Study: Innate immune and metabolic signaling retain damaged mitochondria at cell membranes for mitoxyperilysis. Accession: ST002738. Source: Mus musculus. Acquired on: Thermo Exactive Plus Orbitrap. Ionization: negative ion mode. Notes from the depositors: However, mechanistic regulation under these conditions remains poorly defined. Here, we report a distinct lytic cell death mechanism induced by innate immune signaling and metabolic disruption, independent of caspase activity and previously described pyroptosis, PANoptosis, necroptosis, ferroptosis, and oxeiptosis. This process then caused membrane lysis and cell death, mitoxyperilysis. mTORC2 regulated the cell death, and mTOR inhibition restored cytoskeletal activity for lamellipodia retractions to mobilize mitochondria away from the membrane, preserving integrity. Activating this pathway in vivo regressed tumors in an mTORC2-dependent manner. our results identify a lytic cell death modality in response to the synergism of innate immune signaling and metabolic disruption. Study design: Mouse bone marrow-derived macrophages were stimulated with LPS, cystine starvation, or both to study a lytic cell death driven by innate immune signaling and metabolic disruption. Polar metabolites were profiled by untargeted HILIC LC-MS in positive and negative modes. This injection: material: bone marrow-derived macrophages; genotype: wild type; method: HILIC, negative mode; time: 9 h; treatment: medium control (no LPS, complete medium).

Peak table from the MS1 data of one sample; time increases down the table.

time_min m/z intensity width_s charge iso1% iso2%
17.07 212.065 1.1e8 9 1 6 1
17.07 88.040 5.0e7 11 1 2 -
17.07 376.072 3.7e7 9 1 9 1
17.07 458.074 3.6e7 9 1 11 3
17.07 130.062 3.3e7 9 1 3 -
17.07 540.077 3.0e7 9 1 15 3
17.07 622.082 2.7e7 9 1 16 4
17.07 704.086 2.1e7 11 1 20 5
17.07 294.068 2.0e7 9 1 8 1
17.07 786.090 1.3e7 11 1 20 6
17.07 283.114 1.2e7 9 1 8 -
17.07 868.094 5.4e6 14 1 23 8
17.07 693.132 5.4e6 9 1 19 -
17.07 611.128 5.1e6 9 1 17 -
17.07 529.122 4.9e6 9 - - -
17.07 775.136 4.4e6 9 - - -
17.07 447.120 3.8e6 9 - - -
17.07 365.117 2.5e6 9 - - -
17.07 857.140 2.4e6 9 - - -
17.07 188.021 1.8e6 9 - - -
17.26 205.083 2.0e6 9 - - -
17.29 118.970 3.0e6 23 - - -
17.29 60.017 1.5e6 9 - - -
17.33 200.054 4.2e7 21 1 5 1
17.33 118.051 1.7e7 21 1 4 -
17.33 446.063 6.6e6 21 1 12 5
17.33 364.060 6.3e6 18 1 11 1
17.33 528.066 5.4e6 18 1 19 4
17.33 610.071 4.2e6 18 1 19 4
17.33 259.091 3.5e6 16 1 9 -
17.33 692.075 3.1e6 21 1 19 7
17.33 774.079 2.3e6 21 1 24 -
17.37 282.057 4.7e6 18 1 8 -
17.37 133.014 2.4e6 18 - - -
17.41 346.056 1.9e7 16 1 10 1
17.41 428.059 4.0e6 16 1 15 -
17.41 179.056 2.7e6 11 - - -
17.41 532.043 2.6e6 16 1 15 -
17.41 442.157 2.5e6 11 1 15 -
17.41 281.088 2.5e6 11 1 14 -
17.41 382.136 2.3e6 11 1 15 -
17.41 303.070 1.7e6 11 - - -
17.41 263.077 1.7e6 11 1 14 -
17.41 614.049 1.6e6 18 1 19 -
17.45 170.044 1.4e7 11 1 4 -
17.45 416.053 6.7e6 11 1 8 -
17.45 88.040 6.2e6 11 - - -
17.45 334.050 5.7e6 11 1 11 -
17.45 580.059 5.6e6 11 1 16 3
17.45 498.055 5.6e6 11 1 15 -
17.45 662.063 5.0e6 11 1 21 -
17.45 744.067 4.1e6 11 1 25 -
17.45 252.046 2.1e6 11 1 20 -
17.45 826.071 1.6e6 11 1 28 -
17.49 402.037 8.9e6 14 1 10 2
17.49 566.044 7.4e6 14 1 17 3
17.49 648.048 6.5e6 14 1 16 5
17.49 730.052 4.8e6 14 1 21 7
17.49 812.056 1.8e6 14 1 28 -
17.52 156.028 1.4e7 14 1 3 -
17.52 484.040 8.3e6 14 1 12 2
17.52 74.024 7.0e6 14 - - -
17.52 320.034 6.8e6 14 1 8 -
17.52 238.031 2.3e6 14 1 10 -
17.64 191.067 2.1e6 9 - - -
17.67 306.077 9.1e7 11 1 9 4
17.67 410.062 2.3e7 11 1 12 3
17.67 432.044 2.1e7 11 1 11 3
17.67 514.046 1.6e7 11 1 16 -
17.67 350.041 1.5e7 11 1 9 -
17.67 596.050 1.1e7 11 1 16 2
17.67 678.056 6.8e6 11 1 17 -
17.67 760.060 3.6e6 11 1 18 -
17.67 842.063 2.6e6 11 - - -
17.71 146.046 1.3e8 9 1 6 1
17.71 168.028 5.3e7 9 1 4 1
17.71 250.031 3.1e7 9 1 5 -
17.71 328.059 3.0e7 9 1 9 4
17.71 128.035 2.4e7 9 1 4 -
17.71 578.044 1.6e7 11 1 15 -
17.71 323.029 1.6e7 13 1 8 2
17.71 332.034 1.4e7 9 1 8 -
17.71 496.040 1.4e7 9 1 13 3
17.71 414.037 1.2e7 9 1 10 -
17.71 228.049 1.1e7 9 1 6 -
17.71 660.048 9.6e6 11 1 18 -
17.71 742.052 6.6e6 13 1 20 -
17.71 623.062 4.0e6 9 - - -
17.71 102.056 3.4e6 9 - - -
17.71 824.055 3.1e6 13 1 25 -
17.71 687.060 2.9e6 9 - - -
17.71 345.011 2.7e6 11 1 8 -
17.71 605.054 2.7e6 9 - - -
17.71 769.064 2.5e6 9 - - -
17.71 523.050 2.2e6 9 - - -
17.71 541.057 2.1e6 11 - - -
17.71 427.014 2.1e6 13 - - -
17.71 705.066 2.0e6 9 - - -
17.71 315.081 1.8e6 9 - - -
17.71 519.075 1.6e6 7 - - -
